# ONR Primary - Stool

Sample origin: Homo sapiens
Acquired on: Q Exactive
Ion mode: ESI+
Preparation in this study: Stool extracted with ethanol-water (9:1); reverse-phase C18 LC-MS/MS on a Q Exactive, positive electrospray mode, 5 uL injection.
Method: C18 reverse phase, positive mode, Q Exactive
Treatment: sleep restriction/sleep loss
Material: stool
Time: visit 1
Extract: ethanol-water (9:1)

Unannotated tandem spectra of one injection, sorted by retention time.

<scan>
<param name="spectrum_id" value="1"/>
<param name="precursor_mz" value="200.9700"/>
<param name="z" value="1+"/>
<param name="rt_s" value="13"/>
<MZ>84.9597 102.9699 134.9986 153.0091 162.9936 163.9944 172.9778 190.9884 191.9891 200.9726</MZ>
<abundance>13 3 22 13 24 3 9 100 10 15</abundance>
</scan>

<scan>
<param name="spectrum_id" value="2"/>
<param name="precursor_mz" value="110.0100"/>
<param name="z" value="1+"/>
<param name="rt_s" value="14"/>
<MZ>56.9652 68.9824 82.0138 86.9927 100.0242 101.0249 105.0032 106.0038</MZ>
<abundance>3 11 6 28 50 3 100 7</abundance>
</scan>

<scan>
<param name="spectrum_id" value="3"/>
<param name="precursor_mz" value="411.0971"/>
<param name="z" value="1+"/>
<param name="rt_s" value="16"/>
<MZ>143.0186 155.0189 161.0294 185.0292 227.0397 245.0504 246.0517 263.0606 291.0553 305.0714</MZ>
<abundance>15 13 11 20 13 100 11 8 12 11</abundance>
</scan>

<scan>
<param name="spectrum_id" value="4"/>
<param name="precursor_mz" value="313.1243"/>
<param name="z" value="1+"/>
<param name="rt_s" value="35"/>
<MZ>51.0006 70.0652 167.8115 313.1252</MZ>
<abundance>3 3 3 100</abundance>
</scan>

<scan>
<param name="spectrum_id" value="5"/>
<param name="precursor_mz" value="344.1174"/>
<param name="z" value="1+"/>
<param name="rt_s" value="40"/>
<MZ>59.0170 65.9635 76.8799 79.9737 181.0495 190.0733 198.1369 247.1795 280.1554 344.1165</MZ>
<abundance>4 4 4 4 4 39 4 5 40 100</abundance>
</scan>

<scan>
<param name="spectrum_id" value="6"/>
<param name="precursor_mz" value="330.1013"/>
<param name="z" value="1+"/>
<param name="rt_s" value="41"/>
<MZ>176.0576 214.8544 266.1396 308.2465 330.1003</MZ>
<abundance>35 6 46 7 100</abundance>
</scan>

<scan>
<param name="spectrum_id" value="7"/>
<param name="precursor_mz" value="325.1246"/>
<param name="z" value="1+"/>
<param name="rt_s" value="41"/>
<MZ>110.8732 290.1988 325.1259</MZ>
<abundance>5 5 100</abundance>
</scan>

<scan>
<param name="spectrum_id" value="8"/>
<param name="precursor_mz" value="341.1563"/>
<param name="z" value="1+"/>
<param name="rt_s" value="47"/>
<MZ>222.8875 308.7884 341.1572</MZ>
<abundance>6 7 100</abundance>
</scan>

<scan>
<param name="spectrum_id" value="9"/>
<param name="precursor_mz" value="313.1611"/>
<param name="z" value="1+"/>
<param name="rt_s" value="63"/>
<MZ>70.0653 81.0335 112.0863 151.0392 313.1619</MZ>
<abundance>4 5 4 24 100</abundance>
</scan>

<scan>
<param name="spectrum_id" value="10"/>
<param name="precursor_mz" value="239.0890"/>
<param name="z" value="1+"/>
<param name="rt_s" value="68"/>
<MZ>89.0600 125.9486 181.0858 239.0886</MZ>
<abundance>8 6 14 100</abundance>
</scan>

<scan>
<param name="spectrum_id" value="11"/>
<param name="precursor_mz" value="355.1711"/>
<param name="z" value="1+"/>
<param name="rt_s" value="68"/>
<MZ>70.0192 72.9938 118.1425 355.1730</MZ>
<abundance>6 5 7 100</abundance>
</scan>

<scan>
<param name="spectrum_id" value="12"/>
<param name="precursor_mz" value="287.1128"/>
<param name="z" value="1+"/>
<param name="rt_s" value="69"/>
<MZ>104.1072 154.8614 241.1227 287.1130</MZ>
<abundance>6 7 7 100</abundance>
</scan>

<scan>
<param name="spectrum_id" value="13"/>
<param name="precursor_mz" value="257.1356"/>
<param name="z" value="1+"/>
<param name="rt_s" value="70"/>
<MZ>50.9596 50.9640 69.0805 78.0099 140.0678 152.9110 162.8904 169.0165 239.1251 257.1355</MZ>
<abundance>2 1 2 2 21 2 2 2 13 100</abundance>
</scan>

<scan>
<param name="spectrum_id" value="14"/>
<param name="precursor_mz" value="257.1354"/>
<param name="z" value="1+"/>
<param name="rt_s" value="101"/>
<MZ>70.0651 114.8788 140.0683 143.1514 183.0985 239.1232 257.1357</MZ>
<abundance>3 2 14 3 12 4 100</abundance>
</scan>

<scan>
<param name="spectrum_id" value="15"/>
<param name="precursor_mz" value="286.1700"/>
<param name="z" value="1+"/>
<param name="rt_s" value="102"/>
<MZ>55.0512 89.0592 96.0264 131.0041 166.8357 244.9733 267.1551 268.1582 286.1698</MZ>
<abundance>3 4 3 3 4 6 27 4 100</abundance>
</scan>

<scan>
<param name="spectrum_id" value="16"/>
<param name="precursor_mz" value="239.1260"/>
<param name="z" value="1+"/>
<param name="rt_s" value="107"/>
<MZ>69.0338 70.0654 99.0438 135.0803 153.1586 177.0916 181.0856 195.1006 197.0479 215.0589</MZ>
<abundance>38 64 92 53 47 46 100 43 49 71</abundance>
</scan>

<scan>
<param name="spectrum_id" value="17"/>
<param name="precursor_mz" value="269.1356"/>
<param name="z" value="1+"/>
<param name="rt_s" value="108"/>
<MZ>52.9486 89.0825 256.1133 269.1353</MZ>
<abundance>4 4 6 100</abundance>
</scan>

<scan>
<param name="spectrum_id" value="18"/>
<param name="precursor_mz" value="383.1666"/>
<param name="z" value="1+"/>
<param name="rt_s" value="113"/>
<MZ>157.1415 383.1637</MZ>
<abundance>6 100</abundance>
</scan>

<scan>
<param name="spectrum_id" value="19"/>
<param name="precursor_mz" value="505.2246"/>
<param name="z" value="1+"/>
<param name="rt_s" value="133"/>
<MZ>86.9906 97.8733 185.0821 434.1460 505.2281</MZ>
<abundance>4 4 9 6 100</abundance>
</scan>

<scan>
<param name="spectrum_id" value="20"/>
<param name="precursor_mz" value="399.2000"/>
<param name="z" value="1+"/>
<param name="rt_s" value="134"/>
<MZ>104.1069 184.0735 235.2443 381.1895 399.2001</MZ>
<abundance>15 7 4 7 100</abundance>
</scan>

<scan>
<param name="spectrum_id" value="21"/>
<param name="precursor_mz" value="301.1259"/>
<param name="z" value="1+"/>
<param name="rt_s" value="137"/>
<MZ>71.0145 95.0490 99.0442 139.0386 155.0695 197.1289 213.0442 301.1258</MZ>
<abundance>4 6 8 5 7 9 5 100</abundance>
</scan>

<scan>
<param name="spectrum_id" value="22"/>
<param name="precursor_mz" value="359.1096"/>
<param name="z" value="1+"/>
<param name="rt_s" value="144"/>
<MZ>57.0631 162.0286 204.9098 240.2834 359.1094</MZ>
<abundance>3 18 3 4 100</abundance>
</scan>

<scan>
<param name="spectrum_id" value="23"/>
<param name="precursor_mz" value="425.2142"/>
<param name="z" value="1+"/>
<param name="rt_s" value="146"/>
<MZ>51.6502 83.7909 407.2049 425.2188</MZ>
<abundance>4 4 7 100</abundance>
</scan>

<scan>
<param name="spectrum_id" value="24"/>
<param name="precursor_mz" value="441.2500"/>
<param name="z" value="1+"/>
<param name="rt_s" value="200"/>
<MZ>97.9371 109.0649 111.0802 123.0438 133.1013 325.1623 353.3995 381.2287 423.2393 441.2499</MZ>
<abundance>2 3 3 3 3 4 3 3 5 100</abundance>
</scan>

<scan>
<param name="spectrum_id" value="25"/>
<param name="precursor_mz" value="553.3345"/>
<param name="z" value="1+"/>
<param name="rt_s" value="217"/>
<MZ>82.8975 123.0799 125.0961 181.0493 245.8091 251.1231 267.1568 391.3219 411.1479 553.3278</MZ>
<abundance>4 4 5 10 4 7 5 5 5 100</abundance>
</scan>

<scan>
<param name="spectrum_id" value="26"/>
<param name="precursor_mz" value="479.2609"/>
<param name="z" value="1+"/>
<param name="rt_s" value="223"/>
<MZ>71.0494 85.0649 93.0697 95.0490 99.0433 107.0855 109.0648 125.0957 137.0958 149.0964</MZ>
<abundance>63 66 64 63 100 69 66 75 61 68</abundance>
</scan>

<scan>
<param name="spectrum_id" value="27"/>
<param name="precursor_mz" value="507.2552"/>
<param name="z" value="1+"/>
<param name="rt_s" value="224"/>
<MZ>93.0697 99.0440 107.0855 109.0652 109.1010 121.0644 123.0802 125.0965 127.1115 173.0957</MZ>
<abundance>58 92 100 65 68 55 70 58 74 55</abundance>
</scan>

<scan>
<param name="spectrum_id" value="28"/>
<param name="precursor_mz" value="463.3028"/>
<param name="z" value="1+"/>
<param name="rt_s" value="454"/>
<MZ>71.0856 81.0701 83.0856 95.0855 99.0439 109.1013 121.1010 125.0965 133.1013 463.3006</MZ>
<abundance>8 7 5 10 7 6 5 7 7 100</abundance>
</scan>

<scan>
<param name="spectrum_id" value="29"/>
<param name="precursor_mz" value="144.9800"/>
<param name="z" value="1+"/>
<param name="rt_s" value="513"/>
<MZ>62.9294 103.9554 120.9648 121.9660 122.9641 144.9820</MZ>
<abundance>21 10 7 100 3 3</abundance>
</scan>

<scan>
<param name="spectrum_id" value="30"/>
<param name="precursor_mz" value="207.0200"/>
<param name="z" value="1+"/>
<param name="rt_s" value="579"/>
<MZ>115.9639 116.9714 133.9745 165.1090 165.9911 184.0016</MZ>
<abundance>100 3 39 2 5 11</abundance>
</scan>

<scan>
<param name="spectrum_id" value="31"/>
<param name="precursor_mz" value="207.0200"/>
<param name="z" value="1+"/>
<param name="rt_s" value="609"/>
<MZ>88.9645 115.9639 116.9721 118.8486 133.9744 156.9912 165.9905 184.0016</MZ>
<abundance>3 100 4 3 43 4 5 19</abundance>
</scan>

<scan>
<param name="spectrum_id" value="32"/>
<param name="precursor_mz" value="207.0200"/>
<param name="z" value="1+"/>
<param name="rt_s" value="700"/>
<MZ>115.9640 116.9719 133.9745 151.0026 156.9915 165.9910 184.0016</MZ>
<abundance>100 3 30 2 3 5 11</abundance>
</scan>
